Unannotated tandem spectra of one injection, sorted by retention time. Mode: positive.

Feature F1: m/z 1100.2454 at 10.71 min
| m/z | rel. int. |
|---|---|
| 655.1386 | 90 |
| 617.1450 | 135 |
| 616.1407 | 215 |
| 615.1406 | 335 |
| 583.1086 | 89 |
| 582.1160 | 131 |
| 581.1131 | 215 |
| 544.1147 | 140 |
| 543.1201 | 301 |
| 542.1216 | 500 |
| 541.1196 | 999 |
| 507.0904 | 77 |
| 469.1070 | 90 |
| 468.1028 | 168 |
| 467.0994 | 353 |
| 355.0649 | 91 |
| 299.0568 | 96 |
| 239.0920 | 99 |

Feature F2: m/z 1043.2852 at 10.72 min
| m/z | rel. int. |
|---|---|
| 431.0908 | 166 |
| 417.0323 | 176 |
| 415.0364 | 161 |
| 361.0260 | 361 |
| 360.0276 | 356 |
| 359.0290 | 406 |
| 357.0647 | 478 |
| 356.0721 | 470 |
| 355.0695 | 732 |
| 301.0589 | 402 |
| 300.0599 | 402 |
| 299.0594 | 999 |
| 241.0923 | 262 |
| 240.0932 | 446 |
| 239.0925 | 824 |
| 226.0406 | 185 |
| 225.0418 | 342 |
| 167.0516 | 344 |

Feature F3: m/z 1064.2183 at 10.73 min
| m/z | rel. int. |
|---|---|
| 1064.2136 | 999 |
| 1061.2720 | 8 |
| 1061.2136 | 8 |
| 1061.1394 | 13 |
| 777.6496 | 8 |
| 429.0721 | 9 |
| 419.0115 | 10 |
| 418.9860 | 9 |
| 417.0265 | 9 |
| 355.0756 | 13 |
| 355.0316 | 12 |
| 301.0604 | 21 |
| 299.0514 | 8 |
| 239.0667 | 12 |
| 167.0546 | 12 |

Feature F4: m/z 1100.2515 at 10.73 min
| m/z | rel. int. |
|---|---|
| 657.1269 | 88 |
| 655.1263 | 72 |
| 617.1390 | 122 |
| 616.1354 | 156 |
| 615.1401 | 315 |
| 583.1158 | 67 |
| 582.1179 | 131 |
| 581.1063 | 170 |
| 544.1199 | 88 |
| 543.1215 | 367 |
| 542.1206 | 568 |
| 541.1201 | 999 |
| 507.0964 | 101 |
| 469.1051 | 115 |
| 468.1043 | 144 |
| 467.1035 | 255 |
| 359.0310 | 59 |
| 299.0585 | 65 |

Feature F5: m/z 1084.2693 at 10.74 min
| m/z | rel. int. |
|---|---|
| 1084.2673 | 96 |
| 1082.2646 | 564 |
| 1081.2659 | 999 |
| 1080.2676 | 978 |
| 1079.2673 | 279 |

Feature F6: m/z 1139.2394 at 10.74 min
| m/z | rel. int. |
|---|---|
| 1139.2350 | 999 |
| 1137.2373 | 902 |
| 1137.1566 | 284 |
| 1082.2802 | 120 |
| 1081.2963 | 117 |
| 1081.2371 | 95 |
| 1080.2731 | 230 |
| 1079.2787 | 504 |
| 1078.2875 | 345 |
| 1078.1981 | 139 |
| 1077.2748 | 755 |
| 615.1451 | 297 |
| 581.1136 | 290 |
| 541.1184 | 744 |
| 541.0306 | 95 |
| 507.0909 | 196 |
| 467.1004 | 115 |
| 359.0259 | 110 |

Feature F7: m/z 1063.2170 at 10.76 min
| m/z | rel. int. |
|---|---|
| 1063.2162 | 999 |
| 1061.1342 | 15 |
| 1048.3508 | 14 |
| 564.4189 | 16 |
| 475.9918 | 13 |
| 415.0381 | 13 |
| 373.0890 | 14 |
| 359.0166 | 16 |
| 357.0706 | 23 |
| 356.0595 | 18 |
| 299.0501 | 26 |
| 239.0983 | 21 |
| 167.0520 | 19 |

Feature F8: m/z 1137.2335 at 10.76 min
| m/z | rel. int. |
|---|---|
| 1137.2367 | 999 |
| 1135.2765 | 78 |
| 1135.2061 | 73 |
| 1082.2401 | 57 |
| 1081.2607 | 190 |
| 1080.2626 | 260 |
| 1080.1691 | 89 |
| 1079.2603 | 561 |
| 1078.2698 | 348 |
| 1078.2175 | 188 |
| 1077.2775 | 348 |
| 541.1129 | 57 |
| 373.0687 | 85 |
| 359.0290 | 59 |
| 357.0583 | 56 |
| 300.0604 | 61 |
| 226.0417 | 58 |
| 167.0501 | 60 |

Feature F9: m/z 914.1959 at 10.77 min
| m/z | rel. int. |
|---|---|
| 912.4053 | 400 |
| 912.2134 | 367 |
| 431.0782 | 460 |
| 429.0456 | 316 |
| 374.0782 | 321 |
| 359.0281 | 465 |
| 357.0627 | 316 |
| 356.0460 | 562 |
| 355.0671 | 999 |
| 300.0570 | 613 |
| 299.0686 | 702 |
| 282.2649 | 316 |
| 223.0551 | 348 |
| 210.0520 | 316 |

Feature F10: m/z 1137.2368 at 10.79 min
| m/z | rel. int. |
|---|---|
| 1137.2360 | 999 |
| 1081.2698 | 105 |
| 1080.2568 | 111 |
| 1079.2677 | 251 |
| 1079.0437 | 29 |
| 1078.2554 | 261 |
| 1077.2745 | 165 |
| 1077.0363 | 26 |
| 448.1009 | 30 |
| 429.0902 | 42 |
| 373.0909 | 67 |
| 373.0671 | 29 |
| 371.1090 | 37 |
| 355.0538 | 40 |
| 299.0512 | 45 |
| 225.0471 | 36 |
| 223.0652 | 37 |
| 167.0508 | 33 |

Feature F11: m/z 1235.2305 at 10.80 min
| m/z | rel. int. |
|---|---|
| 689.1506 | 69 |
| 655.1264 | 130 |
| 617.1277 | 125 |
| 616.1494 | 207 |
| 615.1340 | 265 |
| 583.1133 | 109 |
| 582.1060 | 252 |
| 581.1087 | 385 |
| 544.1233 | 77 |
| 543.1217 | 405 |
| 542.1193 | 561 |
| 541.1215 | 999 |
| 509.0885 | 73 |
| 508.0823 | 71 |
| 507.0906 | 129 |
| 469.0926 | 81 |
| 468.0968 | 95 |
| 467.1024 | 173 |

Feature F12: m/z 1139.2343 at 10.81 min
| m/z | rel. int. |
|---|---|
| 1139.2410 | 999 |
| 1137.2311 | 976 |
| 1137.0339 | 75 |
| 1081.2836 | 79 |
| 1080.2603 | 86 |
| 1079.2789 | 84 |
| 1078.2659 | 140 |
| 1077.2759 | 217 |
| 1077.0909 | 39 |
| 615.1310 | 63 |
| 581.1198 | 81 |
| 541.1214 | 202 |
| 507.0972 | 54 |
| 467.0952 | 73 |

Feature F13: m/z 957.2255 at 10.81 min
| m/z | rel. int. |
|---|---|
| 957.2255 | 999 |
| 955.3297 | 45 |
| 955.2621 | 29 |
| 954.3117 | 46 |
| 429.0766 | 36 |
| 420.0031 | 29 |
| 374.0869 | 32 |
| 373.1074 | 41 |
| 371.1042 | 71 |
| 361.0217 | 27 |
| 359.0246 | 47 |
| 357.0739 | 37 |
| 355.0704 | 54 |
| 326.0619 | 56 |
| 299.0604 | 38 |
| 226.9535 | 34 |
| 225.0595 | 43 |
| 167.0513 | 50 |

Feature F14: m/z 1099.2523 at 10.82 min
| m/z | rel. int. |
|---|---|
| 689.1569 | 71 |
| 655.1451 | 105 |
| 655.1141 | 87 |
| 617.1313 | 151 |
| 616.1390 | 215 |
| 615.1423 | 367 |
| 583.1046 | 105 |
| 582.1216 | 92 |
| 581.1194 | 174 |
| 544.1130 | 114 |
| 543.1199 | 350 |
| 542.1246 | 548 |
| 541.1182 | 999 |
| 507.0874 | 86 |
| 468.0988 | 158 |
| 467.1028 | 447 |
| 355.0675 | 102 |
| 211.0224 | 78 |

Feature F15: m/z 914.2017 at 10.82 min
| m/z | rel. int. |
|---|---|
| 914.1968 | 999 |
| 431.0847 | 41 |
| 361.0329 | 49 |
| 359.0494 | 56 |
| 359.0208 | 52 |
| 358.0800 | 46 |
| 357.0603 | 92 |
| 355.0620 | 67 |
| 299.0637 | 82 |
| 283.0474 | 52 |
| 226.9516 | 124 |
| 226.9182 | 45 |
| 149.0351 | 47 |

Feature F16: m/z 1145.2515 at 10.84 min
| m/z | rel. int. |
|---|---|
| 1081.2668 | 113 |
| 1080.2654 | 272 |
| 1079.2667 | 455 |
| 1078.2700 | 535 |
| 1077.2642 | 468 |
| 655.1302 | 161 |
| 617.1370 | 139 |
| 616.1453 | 155 |
| 615.1387 | 384 |
| 583.1126 | 98 |
| 582.1113 | 201 |
| 581.1123 | 374 |
| 543.1195 | 320 |
| 542.1199 | 537 |
| 541.1206 | 999 |
| 507.0960 | 154 |
| 468.1034 | 115 |
| 467.1020 | 240 |

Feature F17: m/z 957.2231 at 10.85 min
| m/z | rel. int. |
|---|---|
| 957.2260 | 999 |
| 955.2298 | 23 |
| 954.3092 | 26 |
| 476.9663 | 24 |
| 418.9947 | 20 |
| 373.0841 | 20 |
| 373.0449 | 20 |
| 361.0332 | 25 |
| 360.0242 | 22 |
| 359.0247 | 29 |
| 357.0714 | 40 |
| 356.0680 | 51 |
| 355.0689 | 45 |
| 299.0778 | 38 |
| 285.0139 | 25 |
| 239.0974 | 21 |
| 226.9581 | 19 |
| 167.0447 | 33 |

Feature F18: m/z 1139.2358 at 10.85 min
| m/z | rel. int. |
|---|---|
| 1139.2344 | 999 |
| 1137.2323 | 733 |
| 1137.0742 | 93 |
| 1081.2875 | 52 |
| 1081.1689 | 36 |
| 1080.2561 | 40 |
| 1079.2610 | 122 |
| 1078.2743 | 98 |
| 1077.2823 | 188 |
| 1077.2354 | 165 |
| 1007.2487 | 39 |
| 1006.2311 | 54 |
| 1005.2430 | 35 |
| 689.1648 | 37 |
| 615.1482 | 52 |
| 581.1035 | 50 |
| 541.1206 | 182 |
| 541.0538 | 42 |

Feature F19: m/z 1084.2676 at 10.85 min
| m/z | rel. int. |
|---|---|
| 1084.2584 | 114 |
| 1082.2681 | 558 |
| 1081.2681 | 999 |
| 1081.0820 | 59 |
| 1080.2666 | 997 |
| 1080.0796 | 64 |
| 1079.2692 | 272 |

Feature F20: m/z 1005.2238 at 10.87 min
| m/z | rel. int. |
|---|---|
| 1003.2086 | 999 |
| 1003.1310 | 525 |
| 1002.2268 | 98 |
| 943.2396 | 126 |
| 804.4849 | 93 |
| 469.1217 | 101 |
| 430.1038 | 87 |
| 430.0569 | 131 |
| 372.0882 | 91 |
| 361.0131 | 145 |
| 357.0765 | 112 |
| 355.0645 | 205 |
| 302.0617 | 94 |
| 299.0606 | 104 |
| 226.9464 | 294 |
| 226.0511 | 86 |
| 225.0473 | 105 |
| 158.9702 | 98 |

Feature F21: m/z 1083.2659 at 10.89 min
| m/z | rel. int. |
|---|---|
| 1083.2601 | 157 |
| 1081.2632 | 721 |
| 1080.2657 | 999 |
| 1079.2634 | 859 |
| 1078.2664 | 192 |

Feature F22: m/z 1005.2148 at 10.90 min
| m/z | rel. int. |
|---|---|
| 1005.2073 | 839 |
| 1003.2027 | 999 |
| 1003.0829 | 215 |
| 1003.0193 | 61 |
| 1002.2199 | 69 |
| 1001.2831 | 75 |
| 446.0854 | 63 |
| 373.0602 | 54 |
| 371.1068 | 64 |
| 371.0582 | 62 |
| 358.0738 | 56 |
| 356.0518 | 66 |
| 355.0443 | 57 |
| 301.0580 | 97 |
| 300.0666 | 91 |
| 299.0632 | 70 |
| 264.2665 | 62 |
| 167.0360 | 57 |

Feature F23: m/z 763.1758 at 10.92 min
| m/z | rel. int. |
|---|---|
| 763.1755 | 999 |
| 431.0882 | 36 |
| 430.0893 | 29 |
| 417.0350 | 39 |
| 416.0362 | 34 |
| 361.0211 | 50 |
| 360.0175 | 46 |
| 359.0284 | 67 |
| 357.0743 | 37 |
| 356.0670 | 35 |
| 355.0672 | 30 |
| 301.0570 | 114 |
| 300.0613 | 95 |
| 299.0603 | 163 |
| 240.0930 | 43 |
| 239.0931 | 72 |
| 225.0443 | 32 |
| 167.0526 | 72 |

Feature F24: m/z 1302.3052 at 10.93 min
| m/z | rel. int. |
|---|---|
| 1302.3120 | 540 |
| 677.1107 | 79 |
| 656.1208 | 76 |
| 655.1310 | 194 |
| 617.1258 | 112 |
| 616.1429 | 142 |
| 615.1412 | 226 |
| 603.1104 | 77 |
| 582.1228 | 142 |
| 581.1104 | 294 |
| 544.1041 | 119 |
| 543.1187 | 215 |
| 542.1264 | 604 |
| 542.0677 | 145 |
| 541.1218 | 999 |
| 541.0315 | 76 |
| 507.0850 | 114 |
| 467.0909 | 162 |

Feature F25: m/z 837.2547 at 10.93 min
| m/z | rel. int. |
|---|---|
| 837.2471 | 999 |
| 833.9364 | 45 |
| 767.1575 | 42 |
| 709.5257 | 37 |
| 362.9158 | 104 |
| 356.0674 | 64 |
| 312.1027 | 41 |
| 301.0436 | 55 |
| 294.9292 | 49 |
| 285.0025 | 36 |
| 239.0849 | 97 |
| 238.0817 | 110 |
| 238.0478 | 59 |
| 237.0772 | 255 |
| 237.0200 | 41 |
| 226.9545 | 123 |
| 223.0626 | 42 |
| 167.0532 | 40 |

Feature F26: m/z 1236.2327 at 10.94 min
| m/z | rel. int. |
|---|---|
| 690.1700 | 111 |
| 689.1606 | 100 |
| 655.1365 | 140 |
| 617.1368 | 218 |
| 616.1374 | 257 |
| 615.1365 | 357 |
| 583.1086 | 241 |
| 582.1099 | 272 |
| 581.1146 | 528 |
| 544.1252 | 132 |
| 543.1169 | 346 |
| 542.1168 | 481 |
| 541.1195 | 999 |
| 508.1010 | 125 |
| 507.0994 | 148 |
| 469.1062 | 103 |
| 468.1091 | 138 |
| 467.1053 | 213 |

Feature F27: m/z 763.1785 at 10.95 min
| m/z | rel. int. |
|---|---|
| 763.1769 | 999 |
| 417.0293 | 26 |
| 415.0320 | 16 |
| 361.0251 | 41 |
| 360.0244 | 40 |
| 359.0235 | 39 |
| 357.0629 | 15 |
| 356.0690 | 23 |
| 355.0662 | 28 |
| 344.9734 | 18 |
| 301.0590 | 66 |
| 300.0613 | 60 |
| 299.0594 | 100 |
| 241.0919 | 16 |
| 240.0927 | 18 |
| 239.0912 | 39 |
| 225.0412 | 29 |
| 167.0518 | 60 |

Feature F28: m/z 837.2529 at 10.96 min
| m/z | rel. int. |
|---|---|
| 837.2524 | 999 |
| 834.6697 | 42 |
| 766.1833 | 26 |
| 765.1696 | 45 |
| 431.0453 | 22 |
| 430.9087 | 35 |
| 361.0268 | 25 |
| 355.0682 | 35 |
| 300.0633 | 23 |
| 294.9357 | 22 |
| 282.0427 | 31 |
| 240.0842 | 59 |
| 239.0727 | 102 |
| 238.0768 | 211 |
| 237.0768 | 207 |
| 226.9466 | 125 |
| 98.0631 | 50 |

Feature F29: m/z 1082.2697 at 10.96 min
| m/z | rel. int. |
|---|---|
| 1082.2699 | 183 |
| 1080.2673 | 770 |
| 1079.2659 | 999 |
| 1078.2684 | 611 |
| 1078.0815 | 41 |
| 1077.2711 | 99 |

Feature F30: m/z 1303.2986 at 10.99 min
| m/z | rel. int. |
|---|---|
| 1303.3030 | 279 |
| 1301.3348 | 233 |
| 1301.2906 | 208 |
| 1301.2346 | 131 |
| 677.1028 | 116 |
| 657.1431 | 107 |
| 616.1350 | 146 |
| 615.1423 | 256 |
| 603.1006 | 151 |
| 582.1140 | 156 |
| 581.1132 | 226 |
| 581.0588 | 104 |
| 543.1320 | 208 |
| 543.0681 | 111 |
| 542.1168 | 448 |
| 541.1189 | 999 |
| 541.0446 | 216 |
| 467.1100 | 199 |

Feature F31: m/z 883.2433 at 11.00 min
| m/z | rel. int. |
|---|---|
| 883.2401 | 999 |
| 311.0975 | 34 |
| 299.0569 | 22 |
| 270.9758 | 20 |
| 240.0732 | 39 |
| 239.0748 | 153 |
| 238.0777 | 204 |
| 237.0768 | 485 |
| 181.0718 | 20 |

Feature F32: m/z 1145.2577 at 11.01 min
| m/z | rel. int. |
|---|---|
| 1142.2418 | 254 |
| 1141.2356 | 299 |
| 1080.2712 | 354 |
| 1079.2654 | 569 |
| 1078.2704 | 524 |
| 1077.2708 | 655 |
| 655.1228 | 257 |
| 617.1301 | 151 |
| 616.1315 | 171 |
| 615.1414 | 443 |
| 583.1067 | 158 |
| 582.1166 | 283 |
| 581.1116 | 396 |
| 543.1231 | 455 |
| 542.1233 | 656 |
| 541.1222 | 999 |
| 468.0954 | 147 |
| 467.1004 | 354 |

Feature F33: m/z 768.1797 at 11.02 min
| m/z | rel. int. |
|---|---|
| 768.1738 | 186 |
| 766.1782 | 639 |
| 766.0636 | 65 |
| 765.1763 | 999 |
| 765.0425 | 78 |
| 764.1845 | 350 |
| 226.9480 | 80 |

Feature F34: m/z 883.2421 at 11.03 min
| m/z | rel. int. |
|---|---|
| 883.2374 | 999 |
| 240.0765 | 43 |
| 239.0764 | 137 |
| 238.0782 | 208 |
| 237.0764 | 530 |
| 223.0563 | 27 |

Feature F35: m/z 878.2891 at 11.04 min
| m/z | rel. int. |
|---|---|
| 311.0981 | 58 |
| 239.0757 | 94 |
| 238.0796 | 219 |
| 237.0777 | 999 |

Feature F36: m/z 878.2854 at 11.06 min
| m/z | rel. int. |
|---|---|
| 311.0941 | 56 |
| 239.0733 | 115 |
| 238.0799 | 114 |
| 237.0776 | 999 |

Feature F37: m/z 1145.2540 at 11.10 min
| m/z | rel. int. |
|---|---|
| 1143.2100 | 213 |
| 1142.2261 | 420 |
| 1141.2332 | 323 |
| 1140.2368 | 329 |
| 1081.2565 | 202 |
| 1080.2467 | 424 |
| 1079.2701 | 531 |
| 1078.2633 | 499 |
| 1077.2745 | 408 |
| 655.1341 | 212 |
| 616.1310 | 176 |
| 615.1245 | 344 |
| 582.1186 | 256 |
| 581.1110 | 627 |
| 543.1278 | 373 |
| 542.1218 | 700 |
| 541.1195 | 999 |
| 467.0948 | 275 |

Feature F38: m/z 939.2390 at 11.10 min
| m/z | rel. int. |
|---|---|
| 939.2415 | 999 |
| 937.2974 | 76 |
| 937.0535 | 43 |
| 376.0817 | 73 |
| 373.1098 | 84 |
| 361.0347 | 78 |
| 361.0114 | 76 |
| 359.0280 | 58 |
| 357.0532 | 46 |
| 356.9873 | 51 |
| 356.0683 | 88 |
| 355.0678 | 131 |
| 300.0626 | 97 |
| 299.0402 | 55 |
| 237.0763 | 70 |
| 226.9419 | 79 |
| 223.0664 | 84 |
| 167.0508 | 69 |

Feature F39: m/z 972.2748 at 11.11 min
| m/z | rel. int. |
|---|---|
| 972.2695 | 999 |
| 969.2880 | 32 |
| 834.6669 | 32 |
| 447.1154 | 32 |
| 431.0888 | 54 |
| 430.0844 | 34 |
| 373.0929 | 52 |
| 371.0885 | 46 |
| 361.0053 | 31 |
| 360.0298 | 52 |
| 357.0719 | 67 |
| 357.0279 | 30 |
| 356.0682 | 66 |
| 355.0649 | 146 |
| 301.0565 | 55 |
| 299.0536 | 43 |
| 239.0869 | 30 |
| 226.9485 | 42 |

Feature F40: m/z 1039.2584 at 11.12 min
| m/z | rel. int. |
|---|---|
| 975.2534 | 150 |
| 974.2678 | 527 |
| 973.2718 | 668 |
| 972.2737 | 995 |
| 971.2742 | 999 |
| 971.1493 | 152 |
| 616.1383 | 160 |
| 615.1344 | 291 |
| 549.1324 | 261 |
| 543.1177 | 226 |
| 542.1208 | 396 |
| 541.1166 | 877 |
| 477.1206 | 197 |
| 476.1224 | 330 |
| 475.1189 | 920 |
| 467.0969 | 262 |
| 401.0994 | 212 |
| 359.0207 | 116 |

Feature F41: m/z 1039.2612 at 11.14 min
| m/z | rel. int. |
|---|---|
| 975.2704 | 162 |
| 974.2708 | 433 |
| 973.2711 | 720 |
| 972.2714 | 946 |
| 971.2732 | 999 |
| 616.1379 | 133 |
| 615.1411 | 194 |
| 550.1401 | 92 |
| 549.1401 | 199 |
| 543.1190 | 186 |
| 542.1218 | 332 |
| 541.1180 | 626 |
| 477.1182 | 161 |
| 476.1178 | 219 |
| 475.1209 | 744 |
| 467.1032 | 181 |
| 401.1010 | 235 |
| 327.0823 | 73 |

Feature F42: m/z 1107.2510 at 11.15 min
| m/z | rel. int. |
|---|---|
| 976.2772 | 48 |
| 975.2755 | 115 |
| 974.2678 | 334 |
| 973.2731 | 756 |
| 972.2733 | 876 |
| 972.0580 | 50 |
| 971.2703 | 999 |
| 971.1174 | 86 |
| 971.0562 | 47 |
| 475.1070 | 41 |

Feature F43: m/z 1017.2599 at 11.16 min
| m/z | rel. int. |
|---|---|
| 1017.2595 | 999 |
| 430.0923 | 76 |
| 429.0905 | 71 |
| 373.0947 | 48 |
| 372.0972 | 66 |
| 371.1039 | 67 |
| 360.0320 | 41 |
| 359.0295 | 137 |
| 358.0617 | 40 |
| 357.0673 | 88 |
| 356.0658 | 104 |
| 355.0692 | 211 |
| 301.0549 | 42 |
| 300.0632 | 59 |
| 299.0630 | 100 |
| 239.0847 | 45 |
| 238.0769 | 68 |
| 237.0769 | 166 |

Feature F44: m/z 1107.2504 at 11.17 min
| m/z | rel. int. |
|---|---|
| 976.2815 | 47 |
| 975.2670 | 182 |
| 975.1812 | 43 |
| 974.2713 | 430 |
| 973.2734 | 779 |
| 972.2826 | 968 |
| 972.1140 | 58 |
| 971.2743 | 999 |

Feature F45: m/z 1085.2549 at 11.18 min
| m/z | rel. int. |
|---|---|
| 1021.2555 | 217 |
| 1020.2685 | 450 |
| 1019.2626 | 719 |
| 1018.2632 | 973 |
| 1017.2610 | 999 |
| 616.1415 | 112 |
| 615.1373 | 232 |
| 596.1282 | 90 |
| 595.1352 | 200 |
| 543.1172 | 202 |
| 542.1190 | 338 |
| 541.1190 | 640 |
| 523.1062 | 181 |
| 522.1107 | 267 |
| 521.1068 | 639 |
| 468.1019 | 93 |
| 467.1015 | 226 |
| 447.0882 | 180 |

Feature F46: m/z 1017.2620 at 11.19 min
| m/z | rel. int. |
|---|---|
| 1017.2603 | 999 |
| 431.0835 | 28 |
| 430.0859 | 31 |
| 429.0865 | 43 |
| 373.0965 | 33 |
| 372.0983 | 34 |
| 371.0989 | 47 |
| 361.0246 | 27 |
| 360.0258 | 30 |
| 359.0260 | 56 |
| 357.0652 | 54 |
| 356.0683 | 84 |
| 355.0681 | 137 |
| 299.0602 | 73 |
| 239.0779 | 33 |
| 238.0784 | 35 |
| 237.0769 | 109 |
| 223.0618 | 27 |

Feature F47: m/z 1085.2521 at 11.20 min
| m/z | rel. int. |
|---|---|
| 1021.2587 | 217 |
| 1020.2639 | 447 |
| 1019.2614 | 854 |
| 1018.2628 | 987 |
| 1017.2622 | 999 |
| 616.1397 | 117 |
| 615.1423 | 206 |
| 596.1263 | 109 |
| 595.1278 | 228 |
| 543.1204 | 165 |
| 542.1201 | 297 |
| 541.1212 | 634 |
| 523.1083 | 146 |
| 522.1102 | 261 |
| 521.1079 | 634 |
| 467.0972 | 169 |
| 447.0891 | 253 |
| 373.0676 | 83 |

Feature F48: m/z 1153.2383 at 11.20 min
| m/z | rel. int. |
|---|---|
| 1022.2537 | 60 |
| 1021.2627 | 154 |
| 1020.2630 | 374 |
| 1019.2576 | 772 |
| 1018.2619 | 999 |
| 1017.2607 | 892 |

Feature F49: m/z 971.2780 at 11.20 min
| m/z | rel. int. |
|---|---|
| 971.2785 | 999 |
| 430.0883 | 69 |
| 429.0939 | 140 |
| 361.0229 | 93 |
| 360.0219 | 92 |
| 359.0202 | 135 |
| 358.0637 | 74 |
| 357.0676 | 161 |
| 356.0681 | 165 |
| 355.0691 | 195 |
| 301.0548 | 160 |
| 300.0539 | 127 |
| 299.0558 | 218 |
| 241.0878 | 103 |
| 239.0927 | 205 |
| 225.0431 | 111 |
| 169.0503 | 71 |
| 167.0510 | 116 |

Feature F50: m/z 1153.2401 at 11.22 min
| m/z | rel. int. |
|---|---|
| 1022.2660 | 82 |
| 1021.2577 | 167 |
| 1020.2657 | 403 |
| 1019.2646 | 810 |
| 1018.2640 | 999 |
| 1017.2631 | 943 |

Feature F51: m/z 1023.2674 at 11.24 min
| m/z | rel. int. |
|---|---|
| 1023.2562 | 109 |
| 1021.2625 | 679 |
| 1020.2617 | 999 |
| 1019.2610 | 870 |
| 1019.0648 | 49 |
| 1018.2612 | 79 |

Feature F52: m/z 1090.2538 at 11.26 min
| m/z | rel. int. |
|---|---|
| 1022.2592 | 219 |
| 1021.2585 | 405 |
| 1020.2623 | 824 |
| 1019.2618 | 999 |
| 1018.2623 | 639 |
| 617.1411 | 142 |
| 616.1376 | 163 |
| 615.1485 | 129 |
| 595.1278 | 133 |
| 543.1182 | 313 |
| 542.1198 | 342 |
| 541.1174 | 395 |
| 523.1064 | 249 |
| 522.1118 | 290 |
| 521.1093 | 347 |
| 468.1000 | 128 |
| 467.0989 | 139 |
| 447.0901 | 201 |

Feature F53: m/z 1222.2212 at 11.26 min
| m/z | rel. int. |
|---|---|
| 1021.2535 | 98 |
| 1020.2676 | 165 |
| 1019.2611 | 263 |
| 1019.1181 | 42 |
| 1018.2684 | 283 |
| 1018.1089 | 42 |
| 1017.2674 | 275 |
| 543.1326 | 43 |
| 542.1105 | 46 |
| 541.1137 | 118 |
| 523.1121 | 42 |
| 522.1011 | 69 |
| 521.1080 | 163 |
| 447.0992 | 45 |
| 227.9472 | 59 |
| 226.9499 | 999 |
| 158.9621 | 382 |

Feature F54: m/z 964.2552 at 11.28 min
| m/z | rel. int. |
|---|---|
| 431.0803 | 162 |
| 429.0887 | 368 |
| 415.0329 | 272 |
| 373.0721 | 137 |
| 360.0288 | 303 |
| 359.0255 | 859 |
| 356.0657 | 289 |
| 355.0641 | 760 |
| 344.9747 | 170 |
| 303.0122 | 139 |
| 301.0532 | 216 |
| 300.0549 | 269 |
| 299.0580 | 999 |
| 285.0037 | 160 |
| 240.0939 | 220 |
| 239.0931 | 839 |
| 225.0357 | 384 |
| 167.0500 | 634 |

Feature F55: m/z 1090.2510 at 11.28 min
| m/z | rel. int. |
|---|---|
| 1022.2569 | 233 |
| 1021.2603 | 396 |
| 1020.2526 | 694 |
| 1019.2612 | 999 |
| 1018.2574 | 566 |
| 1017.2520 | 154 |
| 616.1386 | 143 |
| 615.1285 | 123 |
| 543.1162 | 343 |
| 542.1207 | 355 |
| 541.1176 | 389 |
| 523.0983 | 210 |
| 522.1082 | 294 |
| 521.1071 | 318 |
| 468.1031 | 134 |
| 467.1002 | 138 |
| 448.0935 | 149 |
| 447.0907 | 182 |

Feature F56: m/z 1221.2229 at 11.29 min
| m/z | rel. int. |
|---|---|
| 1021.2562 | 97 |
| 1020.2634 | 150 |
| 1020.2145 | 97 |
| 1019.2529 | 282 |
| 1018.2674 | 328 |
| 1017.2546 | 376 |
| 1017.1432 | 45 |
| 616.1330 | 66 |
| 595.1334 | 63 |
| 543.0819 | 55 |
| 542.0547 | 45 |
| 541.1168 | 74 |
| 522.1113 | 126 |
| 521.1042 | 92 |
| 447.0923 | 129 |
| 227.9567 | 66 |
| 226.9485 | 999 |
| 158.9605 | 552 |

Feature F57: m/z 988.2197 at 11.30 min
| m/z | rel. int. |
|---|---|
| 988.2185 | 999 |
| 986.2781 | 62 |
| 985.3088 | 93 |
| 984.2853 | 79 |
| 431.0843 | 72 |
| 374.0929 | 105 |
| 373.0908 | 89 |
| 371.1044 | 60 |
| 359.0339 | 110 |
| 358.0637 | 89 |
| 357.0640 | 83 |
| 356.0681 | 79 |
| 355.0613 | 122 |
| 300.0591 | 60 |
| 299.0511 | 83 |
| 226.9533 | 58 |
| 223.0646 | 76 |
| 167.0543 | 55 |

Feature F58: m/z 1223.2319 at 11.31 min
| m/z | rel. int. |
|---|---|
| 1022.2584 | 54 |
| 1021.3031 | 69 |
| 1021.2600 | 80 |
| 1020.2607 | 145 |
| 1019.2681 | 308 |
| 1019.1635 | 75 |
| 1018.2649 | 190 |
| 1018.1594 | 67 |
| 1017.2698 | 334 |
| 616.1110 | 54 |
| 543.1182 | 80 |
| 542.1212 | 73 |
| 541.1254 | 62 |
| 523.0934 | 61 |
| 522.0961 | 143 |
| 521.1046 | 117 |
| 226.9498 | 999 |
| 158.9615 | 434 |

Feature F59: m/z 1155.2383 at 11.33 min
| m/z | rel. int. |
|---|---|
| 1153.2772 | 277 |
| 1152.2892 | 252 |
| 1151.2876 | 112 |
| 1151.2203 | 91 |
| 1022.2673 | 97 |
| 1022.2139 | 62 |
| 1022.1771 | 42 |
| 1021.2582 | 317 |
| 1020.2594 | 589 |
| 1020.0727 | 54 |
| 1019.9974 | 46 |
| 1019.2629 | 847 |
| 1018.2623 | 999 |
| 1018.0687 | 58 |
| 1017.2657 | 950 |

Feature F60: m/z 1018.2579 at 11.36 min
| m/z | rel. int. |
|---|---|
| 1018.2603 | 999 |
| 445.0829 | 40 |
| 431.0894 | 72 |
| 429.0632 | 60 |
| 371.0993 | 78 |
| 361.0297 | 46 |
| 359.0319 | 59 |
| 358.0739 | 43 |
| 357.0671 | 106 |
| 356.0637 | 101 |
| 355.0677 | 113 |
| 301.0558 | 72 |
| 300.0518 | 83 |
| 299.0461 | 101 |
| 239.0760 | 69 |
| 238.0759 | 68 |
| 237.0795 | 128 |
| 223.0584 | 48 |

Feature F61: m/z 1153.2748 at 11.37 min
| m/z | rel. int. |
|---|---|
| 1153.2792 | 999 |
| 1151.2832 | 921 |
| 1019.2672 | 41 |
| 1017.2646 | 45 |
| 355.0624 | 38 |

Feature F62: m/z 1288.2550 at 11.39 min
| m/z | rel. int. |
|---|---|
| 1157.2931 | 45 |
| 1156.2821 | 217 |
| 1155.2814 | 392 |
| 1154.2791 | 647 |
| 1153.2842 | 999 |
| 1153.0787 | 54 |
| 1152.2839 | 904 |
| 1152.0864 | 63 |
| 1151.2797 | 887 |
| 1151.0270 | 53 |
| 655.1212 | 55 |
| 615.1350 | 59 |
| 543.1200 | 59 |
| 542.1242 | 64 |
| 541.1119 | 121 |

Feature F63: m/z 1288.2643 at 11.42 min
| m/z | rel. int. |
|---|---|
| 1156.2906 | 103 |
| 1155.2793 | 242 |
| 1155.2131 | 146 |
| 1154.2767 | 608 |
| 1153.2836 | 999 |
| 1153.0730 | 51 |
| 1152.2772 | 898 |
| 1151.2777 | 684 |
| 1151.1077 | 87 |
| 1151.0432 | 43 |
| 656.1247 | 46 |
| 655.1366 | 50 |
| 543.0989 | 64 |
| 542.1240 | 59 |
| 541.1249 | 126 |

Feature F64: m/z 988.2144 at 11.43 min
| m/z | rel. int. |
|---|---|
| 988.2039 | 999 |
| 986.2466 | 91 |
| 986.1448 | 59 |
| 985.6523 | 61 |
| 985.2148 | 86 |
| 426.8901 | 62 |
| 374.0787 | 68 |
| 372.1013 | 55 |
| 371.0851 | 69 |
| 361.0300 | 60 |
| 360.0240 | 76 |
| 359.0138 | 57 |
| 356.0624 | 118 |
| 355.0734 | 96 |
| 266.9963 | 65 |

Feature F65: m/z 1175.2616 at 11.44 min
| m/z | rel. int. |
|---|---|
| 689.1523 | 74 |
| 657.1210 | 126 |
| 656.1254 | 141 |
| 655.1229 | 244 |
| 617.1297 | 137 |
| 616.1299 | 168 |
| 615.1333 | 303 |
| 544.1205 | 135 |
| 543.1143 | 308 |
| 542.1218 | 467 |
| 541.1133 | 999 |
| 541.0425 | 78 |
| 469.0934 | 105 |
| 468.1024 | 151 |
| 467.0976 | 427 |
| 285.0289 | 146 |
| 239.0958 | 72 |
| 211.0137 | 195 |

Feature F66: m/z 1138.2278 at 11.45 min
| m/z | rel. int. |
|---|---|
| 1138.2319 | 999 |
| 359.6545 | 48 |

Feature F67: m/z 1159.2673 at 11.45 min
| m/z | rel. int. |
|---|---|
| 1159.2723 | 75 |
| 1157.2657 | 419 |
| 1157.1100 | 40 |
| 1156.2789 | 780 |
| 1155.2733 | 999 |
| 1154.2793 | 471 |

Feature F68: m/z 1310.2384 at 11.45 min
| m/z | rel. int. |
|---|---|
| 730.0696 | 107 |
| 729.1478 | 155 |
| 657.1421 | 104 |
| 656.1063 | 194 |
| 655.1261 | 478 |
| 617.1318 | 250 |
| 616.1377 | 277 |
| 615.1339 | 392 |
| 582.0907 | 126 |
| 581.1109 | 227 |
| 544.1154 | 159 |
| 543.1138 | 316 |
| 542.1191 | 518 |
| 541.1136 | 999 |
| 468.0981 | 142 |
| 467.1001 | 302 |
| 285.0370 | 124 |
| 211.0123 | 124 |

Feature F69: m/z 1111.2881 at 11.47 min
| m/z | rel. int. |
|---|---|
| 431.0813 | 163 |
| 430.0851 | 197 |
| 429.0835 | 454 |
| 415.0318 | 167 |
| 373.0750 | 193 |
| 360.0218 | 197 |
| 359.0241 | 652 |
| 357.0658 | 192 |
| 356.0642 | 366 |
| 355.0662 | 999 |
| 301.0579 | 134 |
| 300.0569 | 259 |
| 299.0563 | 834 |
| 295.1004 | 159 |
| 240.0938 | 218 |
| 239.0897 | 994 |
| 225.0391 | 532 |
| 167.0513 | 426 |

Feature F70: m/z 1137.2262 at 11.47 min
| m/z | rel. int. |
|---|---|
| 1137.2263 | 999 |
| 1133.2612 | 34 |
| 805.1752 | 32 |
| 429.0945 | 48 |
| 360.0154 | 30 |
| 298.0495 | 30 |
| 240.0861 | 35 |
| 195.0919 | 29 |

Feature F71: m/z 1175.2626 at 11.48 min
| m/z | rel. int. |
|---|---|
| 731.1414 | 71 |
| 729.1576 | 94 |
| 657.1187 | 130 |
| 656.1294 | 152 |
| 655.1292 | 224 |
| 617.1422 | 112 |
| 616.1368 | 157 |
| 615.1364 | 248 |
| 581.1033 | 78 |
| 544.1127 | 97 |
| 543.1142 | 280 |
| 542.1122 | 452 |
| 541.1139 | 999 |
| 469.1028 | 143 |
| 468.1016 | 155 |
| 467.0959 | 363 |
| 285.0370 | 85 |
| 211.0211 | 92 |

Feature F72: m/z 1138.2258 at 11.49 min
| m/z | rel. int. |
|---|---|
| 1138.2200 | 999 |
| 1135.1323 | 20 |
| 418.9815 | 20 |
| 417.0639 | 19 |
| 359.0219 | 18 |
| 355.0664 | 64 |

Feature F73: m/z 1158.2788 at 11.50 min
| m/z | rel. int. |
|---|---|
| 1158.2784 | 135 |
| 1156.2728 | 642 |
| 1155.2719 | 999 |
| 1154.2767 | 903 |
| 1153.2759 | 477 |

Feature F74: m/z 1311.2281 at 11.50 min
| m/z | rel. int. |
|---|---|
| 730.1512 | 143 |
| 729.1509 | 206 |
| 658.1488 | 120 |
| 657.1297 | 231 |
| 656.1273 | 238 |
| 655.1375 | 487 |
| 618.1342 | 142 |
| 617.1317 | 140 |
| 616.1342 | 419 |
| 615.1269 | 464 |
| 582.1169 | 137 |
| 581.1056 | 152 |
| 544.1155 | 142 |
| 543.1150 | 442 |
| 542.1147 | 504 |
| 541.1168 | 999 |
| 468.0723 | 136 |
| 467.0880 | 346 |

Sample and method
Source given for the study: animalia
Instrument: maXis
Preparation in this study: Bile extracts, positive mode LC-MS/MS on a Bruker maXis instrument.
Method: positive mode LC-MS/MS, maXis
Material: bile
Project: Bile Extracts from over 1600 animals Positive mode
